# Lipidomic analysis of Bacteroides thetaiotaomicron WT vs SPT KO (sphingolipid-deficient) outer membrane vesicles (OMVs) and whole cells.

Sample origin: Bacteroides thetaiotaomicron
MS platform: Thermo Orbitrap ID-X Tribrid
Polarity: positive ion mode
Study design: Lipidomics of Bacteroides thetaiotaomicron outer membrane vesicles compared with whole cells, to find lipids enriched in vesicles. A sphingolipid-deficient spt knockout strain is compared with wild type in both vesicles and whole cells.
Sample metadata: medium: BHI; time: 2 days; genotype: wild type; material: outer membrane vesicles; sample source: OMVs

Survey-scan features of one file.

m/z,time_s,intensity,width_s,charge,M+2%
352.925,329,9.8e4,18,-,-
539.256,329,5.7e4,3,1,-
305.245,329,4.9e4,2,-,-
504.838,329,4.9e4,17,-,-
428.852,329,4.9e4,14,-,-
607.458,329,2.2e5,6,1,-
346.908,330,9.4e4,18,-,-
419.208,330,6.5e4,13,-,-
428.911,330,5.7e4,17,-,-
442.868,330,6.2e4,16,-,-
406.896,331,1.0e5,18,-,-
288.922,331,8.3e4,18,-,-
420.912,331,7.3e4,17,-,-
607.960,331,1.4e5,7,-,-
324.893,332,1.1e5,18,-,-
474.884,332,8.5e4,17,-,-
256.906,332,7.8e4,18,-,-
302.938,332,9.8e4,18,-,-
482.883,333,1.2e5,17,-,-
270.921,333,9.5e4,18,-,-
324.952,333,5.5e4,18,-,-
496.898,333,5.3e4,17,-,-
536.854,333,5.2e4,14,-,-
362.303,333,2.4e5,3,1,-
266.173,333,2.2e5,3,1,-
424.283,333,2.1e5,3,1,10
406.293,333,1.6e5,3,1,-
242.211,333,1.6e5,3,1,-
793.628,333,1.4e5,2,1,-
243.196,333,1.3e5,3,1,-
211.169,333,6.3e4,3,-,-
444.380,333,1.5e5,3,1,-
284.295,334,5.1e4,3,-,-
454.867,335,1.3e5,21,-,-
282.204,335,1.0e5,19,-,-
450.873,336,8.8e4,21,-,-
355.332,336,7.0e4,3,-,-
904.693,336,5.3e4,6,1,-
456.864,336,6.3e4,21,-,-
602.357,337,9.2e4,2,1,-
